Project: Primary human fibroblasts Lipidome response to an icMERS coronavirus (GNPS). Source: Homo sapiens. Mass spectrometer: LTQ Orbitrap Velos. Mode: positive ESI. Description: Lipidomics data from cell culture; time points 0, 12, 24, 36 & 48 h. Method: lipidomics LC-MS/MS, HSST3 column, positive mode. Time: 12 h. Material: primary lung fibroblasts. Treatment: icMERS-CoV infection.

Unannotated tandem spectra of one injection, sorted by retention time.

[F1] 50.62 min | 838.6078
mz: [184.0735, 653.5463, 697.5202, 95.0854, 652.5340, 107.0850, 827.3785, 119.0859, 369.2831, 327.0347, 513.3643, 105.8592, 676.8713, 405.3053]
rel: [100, 19, 13, 6, 4, 4, 4, 4, 4, 3, 3, 3, 3, 3]

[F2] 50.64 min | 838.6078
mz: [653.6746, 697.6547, 652.6729, 651.7826, 780.8347, 820.8898, 184.1680, 654.6497, 779.7343, 740.8318]
rel: [100, 33, 13, 8, 4, 4, 2, 2, 1, 1]

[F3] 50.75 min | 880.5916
mz: [184.1167, 625.6677, 821.8007, 862.9142, 848.7784, 768.7650, 793.7355, 820.7594, 624.6805, 863.9163, 614.7114, 623.6054, 614.0699, 822.8114]
rel: [100, 94, 35, 18, 16, 15, 14, 13, 13, 10, 9, 7, 7, 7]

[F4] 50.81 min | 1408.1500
mz: [704.6956, 887.7784, 703.6930, 705.6888, 888.7689, 886.8032, 718.7072, 717.7526, 686.7642, 719.7987, 687.7020, 807.8491, 685.8047, 367.1824]
rel: [100, 66, 65, 46, 41, 35, 4, 3, 2, 2, 2, 1, 1, 1]

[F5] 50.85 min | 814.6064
mz: [629.6309, 627.6520, 628.6544, 184.0604, 796.8503, 673.6876, 755.6165, 756.5216, 703.7526, 727.2289, 631.2465, 342.4249, 716.6573, 738.8669]
rel: [100, 29, 16, 10, 8, 6, 5, 4, 3, 2, 2, 2, 2, 2]

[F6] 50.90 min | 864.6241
mz: [846.6815, 679.7087, 540.6841, 806.8163, 522.5413, 847.7034, 309.3212, 788.7667, 541.9736, 566.3326, 822.6293, 609.5867, 632.7532, 732.6932]
rel: [100, 69, 19, 14, 13, 10, 7, 7, 7, 7, 7, 6, 6, 5]

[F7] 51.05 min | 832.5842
mz: [184.0227, 355.1714, 745.6644, 814.6560, 647.6708, 773.6537, 815.6465, 281.1351, 503.2338, 570.5233, 429.2557, 772.9159, 502.4669, 577.6639]
rel: [100, 14, 12, 4, 4, 4, 3, 3, 2, 2, 2, 2, 1, 1]

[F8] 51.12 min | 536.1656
mz: [299.0622, 281.0515, 149.0451, 415.0371, 344.9770, 167.0556, 359.0291, 221.0846, 223.0637, 239.0951, 341.0182, 264.2691, 326.9663, 225.0432]
rel: [100, 55, 52, 38, 24, 17, 16, 10, 9, 8, 7, 6, 5, 4]

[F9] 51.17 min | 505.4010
mz: [487.4991, 475.5289, 281.1720, 449.4641, 497.0385, 477.5392, 445.4872, 447.5164, 469.4918, 283.1414, 411.4572, 363.3461, 459.6936, 392.4799]
rel: [100, 77, 10, 8, 7, 7, 6, 6, 6, 5, 5, 5, 5, 5]

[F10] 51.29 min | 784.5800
mz: [184.1002, 185.1011, 697.6140, 208.0502, 577.6523, 686.7054, 599.6398, 725.6805, 186.0896, 724.6967, 262.0815, 766.7764, 726.6780, 600.7046]
rel: [100, 20, 18, 18, 16, 12, 9, 6, 6, 3, 2, 2, 1, 1]

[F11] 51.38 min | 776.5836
mz: [184.0058, 635.5718, 591.5870, 758.7234, 733.5873, 732.9025, 577.6169, 717.5447, 512.4355, 392.3417, 504.4883, 718.6421, 354.3869, 759.7789]
rel: [100, 41, 24, 5, 4, 3, 3, 2, 2, 2, 2, 2, 2, 1]

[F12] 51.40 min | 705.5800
mz: [184.0735, 185.0771, 186.0780, 125.0001]
rel: [100, 25, 11, 1]

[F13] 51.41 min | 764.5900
mz: [184.0734, 623.5033, 337.2737, 95.0858, 579.5255, 203.1794, 121.1013, 133.1013, 109.1015, 119.0856, 123.1171, 91.0545, 93.0700, 105.0702]
rel: [100, 28, 14, 5, 3, 3, 3, 3, 3, 3, 3, 2, 2, 2]

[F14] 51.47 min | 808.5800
mz: [184.0262, 185.0070, 283.2273, 186.0200, 227.1813, 623.5885, 749.6139, 650.5774, 621.5435, 790.6930, 723.6851, 255.2170, 666.5830, 721.6641]
rel: [100, 26, 10, 10, 5, 4, 3, 3, 3, 2, 2, 2, 2, 2]

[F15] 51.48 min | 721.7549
mz: [184.0734, 185.0771, 186.0778, 386.2772, 124.9998, 368.3875, 385.2732]
rel: [100, 19, 14, 4, 2, 1, 1]

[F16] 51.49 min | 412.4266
mz: [394.4557, 395.4134, 301.1862, 300.3625, 352.2698, 353.1859, 377.3884, 370.3181, 396.4308, 376.4365, 368.4100, 282.3202, 354.3805, 383.4125]
rel: [100, 82, 39, 30, 12, 10, 9, 7, 6, 6, 6, 6, 5, 5]

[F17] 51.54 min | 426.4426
mz: [408.4203, 396.4225, 272.2928, 317.3035, 197.1736, 233.7833, 95.0858, 113.9449, 270.2105, 285.1438]
rel: [100, 10, 3, 3, 3, 3, 3, 2, 2, 2]

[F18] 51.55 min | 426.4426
mz: [408.4722, 409.3708, 396.4632, 370.4158, 394.4708, 366.4052, 368.2782, 339.3790, 384.4248, 349.4162, 352.2794, 313.3181, 296.3581, 300.3744]
rel: [100, 20, 5, 4, 3, 3, 2, 2, 1, 1, 1, 1, 1, 1]

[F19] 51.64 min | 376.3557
mz: [302.1883, 109.1017, 95.0861, 358.3430, 292.2028, 358.2784, 238.9684, 237.8177]
rel: [100, 95, 63, 52, 49, 44, 44, 37]

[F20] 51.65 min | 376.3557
mz: [358.3306, 359.1980, 341.2478, 316.3249, 157.1779, 340.3167, 318.2621, 298.2118, 195.1083, 291.1605, 165.1693, 198.8935, 292.2995, 99.0484]
rel: [100, 62, 27, 24, 11, 11, 10, 9, 9, 9, 8, 8, 8, 8]

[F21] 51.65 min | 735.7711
mz: [184.0735, 368.3893, 185.0772, 186.0780, 125.0000]
rel: [100, 75, 16, 6, 1]

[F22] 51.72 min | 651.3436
mz: [634.3939, 295.2469, 633.7739, 322.0212, 632.5084, 277.2683, 341.3279, 595.4374, 591.5456, 593.5087, 594.4900, 181.1439, 590.6035, 519.6042]
rel: [100, 98, 51, 48, 12, 12, 7, 6, 5, 4, 3, 3, 3, 3]

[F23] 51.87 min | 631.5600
mz: [613.6426, 346.3187, 347.2871, 345.3977, 573.5864, 575.5766, 557.6474, 614.5873, 163.0836, 290.2207, 585.7039, 571.6342, 327.3334, 342.3269]
rel: [100, 42, 34, 29, 24, 20, 17, 16, 12, 11, 10, 10, 9, 9]

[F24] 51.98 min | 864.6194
mz: [540.6155, 733.6915, 679.7036, 846.6763, 702.5865, 732.6705, 609.6415, 779.7538, 806.7124, 723.7681, 805.7008, 804.7079, 832.7201, 478.5489]
rel: [100, 84, 79, 25, 21, 21, 17, 16, 15, 14, 12, 12, 12, 10]

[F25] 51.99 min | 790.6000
mz: [184.0735, 649.5193, 605.5450, 207.0534, 95.0858, 185.0772, 121.1011, 109.1015, 131.0859, 135.1174, 119.0858, 123.1171, 97.1014, 125.0000]
rel: [100, 31, 22, 7, 7, 6, 4, 4, 3, 3, 3, 3, 2, 2]

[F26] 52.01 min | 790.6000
mz: [605.6545, 649.6396, 732.6874, 604.6866, 603.6511, 184.0544, 731.5908, 772.7910, 606.6697, 650.5687, 730.6721, 747.3777, 773.6836, 591.4704]
rel: [100, 83, 11, 9, 8, 5, 4, 3, 2, 2, 1, 1, 1, 1]

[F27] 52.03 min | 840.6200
mz: [184.0735, 755.5402, 655.5588, 696.4681, 699.5325, 146.9822, 227.2006, 657.3844, 572.4714, 207.0538, 654.5525, 309.2807, 657.4714, 233.0694]
rel: [100, 38, 36, 24, 18, 15, 14, 14, 13, 9, 8, 8, 7, 5]

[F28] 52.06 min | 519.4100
mz: [501.5181, 461.5414, 502.4107, 483.5466, 503.2957, 459.4915, 431.4283, 281.0714, 491.5674, 463.4832, 473.5331, 477.5762, 475.5487, 417.3125]
rel: [100, 16, 14, 10, 8, 6, 5, 5, 4, 4, 4, 4, 3, 3]

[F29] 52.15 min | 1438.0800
mz: [732.6385, 706.6334, 915.6730, 746.6368, 705.7443, 720.6385, 733.6095, 916.6918, 1379.1508, 889.6436, 917.7128, 817.8134, 704.8475, 734.7426]
rel: [100, 73, 19, 13, 12, 12, 11, 11, 4, 4, 2, 2, 1, 1]

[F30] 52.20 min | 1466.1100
mz: [733.6776, 732.6982, 734.6699, 747.6712, 746.6766, 916.7705, 748.6785, 1406.1962, 915.7655, 1407.2283, 917.8154, 818.8457, 735.6226, 817.8782]
rel: [100, 83, 33, 15, 11, 6, 4, 4, 3, 3, 3, 1, 1, 1]

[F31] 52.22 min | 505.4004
mz: [487.5274, 473.5710, 449.4395, 488.5696, 497.0363, 447.4545, 365.3156, 281.2485, 469.6747, 417.2922, 497.6872, 459.4532, 460.4667, 283.2341]
rel: [100, 83, 20, 19, 19, 14, 9, 8, 8, 7, 6, 6, 6, 6]

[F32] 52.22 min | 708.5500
mz: [184.0734, 185.0771, 186.0777, 124.9999, 309.2786]
rel: [100, 26, 11, 2, 2]

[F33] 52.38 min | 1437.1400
mz: [732.6495, 915.7316, 705.6921, 746.6808, 916.7834, 733.6241, 704.7333, 888.7915, 719.7913, 706.5654, 835.8162, 917.7289, 703.6814, 1378.3285]
rel: [100, 90, 60, 7, 7, 7, 4, 3, 3, 2, 2, 2, 2, 2]

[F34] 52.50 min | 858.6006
mz: [184.0475, 771.6401, 673.6290, 799.5784, 603.6486, 798.6537, 840.8275, 534.6871, 516.5155, 651.6868, 800.7003, 633.6252, 208.0070, 528.4969]
rel: [100, 15, 12, 9, 5, 5, 5, 3, 3, 2, 2, 2, 2, 2]

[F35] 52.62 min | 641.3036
mz: [624.2061, 267.2334, 340.0087, 249.2035, 622.3698, 355.4007, 625.2164, 284.3415]
rel: [100, 52, 23, 3, 2, 2, 1, 1]

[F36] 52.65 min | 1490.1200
mz: [758.6596, 732.6407, 772.7877, 746.6576, 733.6342, 915.7455, 1431.2146, 757.7559, 941.7129, 756.7185, 759.6757, 783.6736, 755.6858, 782.7057]
rel: [100, 97, 14, 14, 6, 6, 6, 6, 6, 5, 3, 2, 1, 1]

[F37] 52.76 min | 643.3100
mz: [626.3752, 267.2673, 625.5557, 268.2599, 269.2905, 342.1179, 340.1355, 624.0540, 341.1659, 249.3002, 250.3105, 627.0179, 584.7855, 585.7950]
rel: [100, 41, 26, 16, 15, 13, 9, 5, 5, 4, 2, 1, 1, 1]

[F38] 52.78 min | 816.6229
mz: [631.6757, 675.6656, 757.5953, 630.7190, 184.0443, 629.7462, 799.7845, 798.7776, 633.6913, 758.8167, 756.7853, 718.8217, 632.8549, 185.0572]
rel: [100, 42, 34, 17, 17, 13, 9, 8, 7, 5, 3, 2, 2, 2]

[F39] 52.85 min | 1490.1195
mz: [759.7038, 733.6975, 758.7078, 732.6765, 760.6971, 734.7021, 773.7255, 747.7198, 746.7186, 772.7181, 942.7599, 1432.3900, 916.7944, 1433.2814]
rel: [100, 88, 81, 77, 29, 23, 14, 12, 11, 11, 7, 6, 6, 5]

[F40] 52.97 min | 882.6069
mz: [627.6521, 626.6278, 184.0618, 864.8085, 822.8792, 625.6901, 795.6941, 823.6884, 850.6838, 824.7865, 605.7207, 847.2625, 527.0096, 628.4005]
rel: [100, 31, 26, 11, 10, 9, 9, 9, 4, 4, 3, 3, 3, 3]

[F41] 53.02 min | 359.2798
mz: [341.3409, 135.0678, 247.2430, 342.4150, 89.1134, 301.3544, 315.3009, 271.2291, 191.2456, 233.1790, 324.3228, 151.1829, 296.2296, 116.1278]
rel: [100, 94, 86, 66, 29, 27, 20, 18, 16, 14, 13, 13, 11, 9]

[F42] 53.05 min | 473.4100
mz: [361.3008, 360.3463, 342.4094, 135.0020, 248.1926, 132.0838, 249.1451, 359.3682, 455.3842, 417.3594, 136.0117, 247.2205, 136.9938, 456.3687]
rel: [100, 74, 48, 30, 24, 20, 17, 17, 15, 15, 15, 12, 12, 6]

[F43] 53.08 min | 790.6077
mz: [649.5958, 605.6434, 732.6810, 184.0314, 604.7390, 650.2898, 603.7062, 772.6355, 610.6615, 731.7548, 606.5336, 692.7654, 773.6741, 591.6562]
rel: [100, 69, 30, 14, 6, 5, 3, 2, 2, 2, 1, 1, 1, 1]

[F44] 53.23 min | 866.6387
mz: [184.0735, 683.4022, 598.4845, 233.0681, 722.4876, 146.9815, 781.5739, 185.0769, 443.7973, 576.5054, 218.0559, 819.8920, 630.6146, 427.1534]
rel: [100, 17, 11, 9, 9, 8, 5, 5, 4, 4, 4, 4, 4, 4]

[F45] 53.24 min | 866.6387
mz: [681.6743, 781.7479, 808.7839, 735.7332, 725.6345, 807.6837, 611.6910, 848.7618, 683.6046, 734.7535, 599.5750, 806.8655, 745.8055, 849.6990]
rel: [100, 97, 61, 51, 42, 35, 32, 30, 25, 20, 19, 19, 15, 13]

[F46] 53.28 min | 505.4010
mz: [487.4849, 449.1663, 488.3056, 475.4813, 447.4933, 473.4861, 469.4849, 417.1929, 497.2323, 283.1300, 431.4338, 235.1676, 445.4669, 123.1121]
rel: [100, 12, 10, 7, 7, 7, 5, 5, 5, 4, 4, 4, 3, 3]

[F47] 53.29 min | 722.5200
mz: [364.2648, 359.2704, 184.0326, 704.5591, 362.2876, 597.5503, 598.5646, 184.9998, 365.0754, 361.3038, 705.6066, 581.6417, 266.2816, 283.2405]
rel: [100, 32, 21, 17, 6, 6, 5, 5, 2, 2, 2, 2, 2, 1]

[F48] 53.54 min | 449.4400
mz: [431.4522, 309.2692, 323.3070, 365.3568, 267.2424, 281.2551, 337.3302, 351.3535, 225.1783, 295.2631, 253.2133, 379.3940, 393.4472, 403.4694]
rel: [100, 32, 29, 29, 25, 23, 23, 22, 21, 21, 18, 17, 17, 16]

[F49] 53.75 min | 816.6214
mz: [631.7218, 675.6097, 630.6355, 184.0865, 758.7340, 629.6393, 798.7366, 757.6666, 799.7383, 756.8009, 309.3549, 632.7064, 688.6835, 185.0064]
rel: [100, 84, 21, 20, 13, 12, 11, 7, 5, 4, 3, 3, 2, 2]

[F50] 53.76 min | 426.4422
mz: [409.4105, 259.2241, 354.3497, 391.4713, 366.3023, 390.4428, 394.4857, 410.3781, 398.4468, 368.3660, 342.7348, 296.3082, 155.0820, 128.1548]
rel: [100, 42, 12, 9, 7, 6, 6, 5, 5, 5, 5, 4, 4, 3]

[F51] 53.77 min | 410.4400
mz: [393.4446, 284.3407, 341.4077, 351.3767, 242.2672, 268.3156, 380.8828, 102.1006, 309.2759, 353.3541, 286.2744, 138.0234, 181.1931, 153.1640]
rel: [100, 50, 36, 19, 16, 16, 15, 12, 12, 11, 11, 10, 10, 9]

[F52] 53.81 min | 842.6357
mz: [657.7872, 656.7786, 783.6610, 655.6828, 824.7751, 784.7140, 184.1817, 701.7202, 810.7589, 782.7766, 659.5182, 825.6936, 483.4713, 587.6259]
rel: [100, 23, 21, 13, 12, 7, 6, 6, 6, 5, 4, 4, 3, 2]

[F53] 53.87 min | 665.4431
mz: [609.4811, 647.7115, 648.7077, 309.3628, 608.5642, 630.7002, 646.7130, 184.0628, 607.6469, 605.5179, 553.5084, 459.4395, 629.6911, 533.4012]
rel: [100, 95, 36, 32, 29, 25, 25, 24, 21, 15, 10, 7, 7, 6]

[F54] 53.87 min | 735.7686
mz: [184.0735, 369.3926, 368.3894, 185.0771, 186.0780, 187.0814, 387.2905, 718.6603, 362.0247, 370.3972, 380.3868, 622.4620, 197.8421, 628.1930]
rel: [100, 51, 51, 28, 27, 6, 5, 1, 1, 1, 1, 1, 1, 1]

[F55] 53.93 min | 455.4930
mz: [395.4797, 437.4329, 438.4285, 399.3522, 397.4705, 419.4854, 203.1981, 218.2231, 201.1073, 396.2916, 343.3182, 413.4718, 380.4681, 411.4447]
rel: [100, 47, 34, 20, 10, 9, 8, 8, 7, 7, 6, 4, 4, 4]

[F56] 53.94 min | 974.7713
mz: [495.2662, 439.2036, 383.1403, 184.0730, 551.3341, 368.3881, 709.8691, 690.6110, 249.8106, 363.1256, 473.1727, 769.9058, 649.8567, 719.3005]
rel: [100, 94, 23, 12, 11, 8, 5, 4, 4, 4, 4, 4, 4, 4]

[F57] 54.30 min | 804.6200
mz: [184.0735, 621.4854, 179.9824, 745.4795, 146.9821, 761.4510, 599.5048, 663.4736, 161.9717, 313.2736, 457.2034, 625.5196, 475.2119, 136.9405]
rel: [100, 58, 28, 26, 17, 15, 9, 3, 2, 2, 2, 2, 2, 1]

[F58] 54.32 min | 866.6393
mz: [184.0735, 158.1177, 681.5768, 260.1046, 683.4034, 478.3253, 307.2633, 505.3442, 480.3318, 504.3461, 246.0886, 131.0856, 841.8515, 309.2821]
rel: [100, 12, 10, 8, 8, 7, 7, 6, 5, 5, 5, 5, 4, 4]

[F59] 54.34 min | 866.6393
mz: [681.7104, 611.6913, 848.8733, 610.6981, 781.7272, 808.7393, 806.7847, 807.6156, 849.8336, 834.8440, 609.7304, 725.7996, 479.5354, 480.5266]
rel: [100, 47, 28, 15, 13, 13, 12, 9, 8, 8, 7, 7, 6, 6]

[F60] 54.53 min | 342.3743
mz: [324.3778, 325.2929, 300.3351]
rel: [100, 7, 3]

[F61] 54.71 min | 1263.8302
mz: [972.9941, 842.8197, 955.6562, 956.9270, 1219.9683, 972.0204, 961.8527, 938.9886, 1246.3199, 917.8101, 869.0320, 828.5685, 899.2318, 492.2288]
rel: [100, 25, 22, 21, 19, 18, 17, 17, 16, 15, 15, 15, 13, 13]

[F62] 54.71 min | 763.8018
mz: [184.0734, 382.4045, 185.0770, 124.9997, 186.0779, 164.0085, 120.9661, 104.1073, 383.4035, 645.0258, 240.9357, 272.9791, 641.1083, 123.1433]
rel: [100, 85, 17, 6, 5, 3, 2, 2, 2, 2, 2, 2, 1, 1]

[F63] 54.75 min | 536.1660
mz: [299.0624, 281.0518, 149.0453, 415.0376, 344.9773, 359.0295, 167.0558, 221.0848, 223.0640, 341.0188, 239.0954, 326.9663, 225.0434, 503.1089]
rel: [100, 58, 51, 47, 22, 17, 16, 10, 10, 8, 7, 5, 4, 3]

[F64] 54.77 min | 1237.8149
mz: [930.8691, 996.7935, 901.7410, 940.7169, 1052.7441, 316.1902, 884.7205, 1208.1909, 939.3901, 1178.2727, 1129.9694, 1067.0889, 886.6974, 605.6526]
rel: [100, 85, 76, 61, 57, 40, 40, 40, 33, 32, 32, 30, 29, 29]

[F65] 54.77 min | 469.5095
mz: [329.1729, 217.1233, 383.4076, 381.6909, 143.8659, 151.1435, 216.9103, 97.9525, 383.6619]
rel: [100, 13, 11, 10, 10, 9, 9, 9, 8]

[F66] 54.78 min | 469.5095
mz: [452.4778, 451.4793, 329.1412, 437.4879, 409.4841, 259.1624, 453.4925, 441.4606, 460.9275, 217.2469, 413.4844, 261.2438, 393.4271]
rel: [100, 73, 12, 7, 5, 4, 4, 4, 3, 3, 3, 3, 3]

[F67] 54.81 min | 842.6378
mz: [657.7191, 701.6903, 783.6334, 824.8483, 655.6935, 656.8455, 810.7450, 184.0395, 784.7673, 283.2454, 799.4177, 782.8176, 825.8872, 744.8796]
rel: [100, 60, 22, 15, 11, 10, 9, 6, 6, 5, 4, 4, 3, 3]

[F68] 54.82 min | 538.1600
mz: [301.0591, 299.0620, 417.0351, 149.0450, 283.0486, 281.0514, 300.0627, 346.9742, 361.0264, 167.0556, 151.0416, 282.0517, 416.0368, 223.0647]
rel: [100, 85, 78, 76, 52, 47, 39, 29, 23, 23, 21, 21, 14, 12]

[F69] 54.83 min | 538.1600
mz: [521.2114, 505.2219, 283.1020, 281.0931, 282.1046, 520.1012, 504.2354, 522.0759]
rel: [100, 34, 11, 7, 4, 3, 2, 2]

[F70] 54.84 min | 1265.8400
mz: [309.3533, 1230.1206, 1248.0105, 972.6497, 972.0381, 1265.8479, 310.3308, 1146.8823, 569.5562, 401.3275, 1211.6179, 659.6580, 1006.0740, 617.0152]
rel: [100, 60, 41, 39, 33, 31, 27, 26, 25, 22, 18, 18, 18, 17]

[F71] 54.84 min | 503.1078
mz: [149.0451, 299.0621, 344.9768, 281.0515, 167.0556, 415.0370, 359.0290, 221.0844, 239.0950, 341.0180, 326.9662, 147.0658, 225.0432, 283.0304]
rel: [100, 83, 52, 46, 31, 26, 20, 18, 12, 10, 10, 4, 2, 2]

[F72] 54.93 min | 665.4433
mz: [647.6305, 609.5226, 646.7473, 630.7511, 648.7260, 608.7944, 184.1020, 605.7340, 607.2971, 629.7023, 576.7408, 604.7307, 553.5399, 608.0236]
rel: [100, 94, 38, 31, 30, 27, 19, 15, 14, 13, 10, 10, 9, 8]

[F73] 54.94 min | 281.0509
mz: [263.2455, 235.2057, 181.1901, 221.2472, 207.1503, 205.2103, 220.2106, 223.2263, 264.2455, 246.1999, 149.0079, 153.1904, 168.1831, 217.1775]
rel: [100, 23, 16, 16, 14, 12, 10, 9, 9, 8, 8, 7, 7, 6]

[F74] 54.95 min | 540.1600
mz: [301.0593, 283.0487, 149.0452, 419.0337, 151.0418, 303.0569, 302.0598, 299.0623, 300.0627, 285.0459, 348.9725, 346.9742, 167.0556, 284.0496]
rel: [100, 57, 57, 50, 44, 41, 34, 25, 24, 21, 20, 19, 18, 16]

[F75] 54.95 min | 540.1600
mz: [523.1691, 507.1907, 283.0811, 522.0042, 285.0848, 523.8135, 284.0874, 506.2522, 282.0995, 281.0571]
rel: [100, 36, 10, 5, 4, 3, 3, 2, 2, 2]

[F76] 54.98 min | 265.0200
mz: [247.2283, 133.1722, 132.1651, 187.2408, 219.2246, 250.0465, 155.1291, 166.2130, 111.1455, 99.0906, 169.1293, 237.2757, 121.0852, 207.0582]
rel: [100, 29, 27, 15, 14, 6, 6, 5, 5, 5, 4, 4, 3, 3]

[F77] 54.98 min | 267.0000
mz: [106.9018, 175.0107, 260.8162, 105.0211, 122.9521]
rel: [100, 97, 88, 83, 76]

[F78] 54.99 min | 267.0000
mz: [249.3004, 169.1369, 235.1537, 225.2454, 239.1606, 250.3060, 109.1145, 127.1362, 110.0965, 195.1562, 165.1878, 209.2210, 97.1238, 221.2069]
rel: [100, 33, 21, 15, 14, 12, 11, 8, 7, 7, 7, 6, 6, 6]

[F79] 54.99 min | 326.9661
mz: [326.9654, 233.0362, 311.9402, 98.9845, 153.0699, 251.0471, 296.9161, 229.1022, 215.0700]
rel: [100, 4, 3, 3, 2, 2, 2, 1, 1]

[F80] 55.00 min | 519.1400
mz: [299.0620, 281.0515, 149.0449, 344.9772, 415.0370, 109.1011, 167.0544, 477.5010, 461.4735, 123.1167, 359.0323, 95.0853, 137.1322, 221.0840]
rel: [100, 62, 45, 36, 33, 20, 20, 18, 16, 14, 13, 12, 12, 10]

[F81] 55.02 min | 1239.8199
mz: [1196.1779, 1222.1887, 1089.7958, 1054.1350, 1095.9379, 545.3653, 623.5162, 1223.0763, 1180.2944, 881.5488, 430.2982, 354.3940, 1220.9872, 958.7416]
rel: [100, 92, 59, 48, 40, 39, 37, 37, 34, 28, 27, 25, 25, 24]

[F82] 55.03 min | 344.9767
mz: [326.9489, 328.1807, 302.1390, 135.1266, 203.2370, 180.9563, 233.9461, 177.1588, 324.3362, 165.1940, 179.1003, 123.1593, 243.1658, 261.3009]
rel: [100, 58, 22, 15, 15, 13, 11, 10, 9, 9, 7, 7, 7, 7]

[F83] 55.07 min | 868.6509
mz: [307.2631, 184.0733, 95.0856, 246.0891, 109.1015, 123.1167, 121.1021, 93.0700, 106.9004, 682.0441, 107.0859, 135.1173, 210.2029, 383.7802]
rel: [100, 24, 15, 10, 7, 4, 4, 4, 4, 3, 3, 3, 3, 3]

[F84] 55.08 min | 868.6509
mz: [307.2940, 683.6979, 627.6626, 613.7155, 851.8525, 850.7927, 809.7758, 727.7826, 808.6852, 810.8055, 612.7543, 605.6705, 507.5846, 792.8997]
rel: [100, 31, 30, 19, 16, 16, 14, 13, 12, 11, 8, 4, 4, 4]

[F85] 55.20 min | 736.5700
mz: [184.0736, 185.0773, 186.0781, 125.0002]
rel: [100, 24, 11, 2]

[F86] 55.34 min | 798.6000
mz: [184.0196, 739.5520, 755.6323, 185.0247, 657.6219, 311.2988, 613.6188, 780.5903, 615.5621, 186.0235, 740.5739, 674.6465, 754.5914]
rel: [100, 47, 11, 5, 3, 2, 2, 2, 2, 2, 2, 2, 1]

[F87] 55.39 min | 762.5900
mz: [184.0293, 185.0148, 719.5537, 185.9635, 497.3374, 402.3568, 621.6562]
rel: [100, 24, 13, 7, 2, 2, 1]

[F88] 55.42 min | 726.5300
mz: [365.3477, 364.3539, 366.3144, 708.6622, 362.3518, 707.6886, 361.3544, 363.3814, 667.6294, 367.0607, 585.6379, 608.8360, 666.5906, 270.2791]
rel: [100, 88, 40, 35, 34, 26, 22, 17, 4, 3, 3, 3, 3, 1]

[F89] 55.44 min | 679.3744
mz: [623.4712, 567.3948, 323.3549, 662.5096, 661.8246, 322.0719, 624.1681, 511.3619, 660.8931]
rel: [100, 27, 18, 13, 9, 6, 6, 3, 2]

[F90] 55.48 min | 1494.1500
mz: [760.6782, 734.6515, 774.6842, 748.7345, 735.6372, 1435.3568, 917.7660, 943.8737, 761.7000, 758.7510, 819.8031, 845.8416]
rel: [100, 95, 14, 13, 6, 6, 6, 5, 4, 2, 1, 1]

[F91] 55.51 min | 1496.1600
mz: [761.7030, 735.7177, 760.7307, 734.7248, 762.6897, 736.7052, 775.7841, 749.7460, 748.7195, 774.7471, 1436.3374, 944.7620, 918.7607, 1437.2944]
rel: [100, 93, 81, 79, 26, 23, 14, 14, 11, 11, 9, 6, 6, 5]
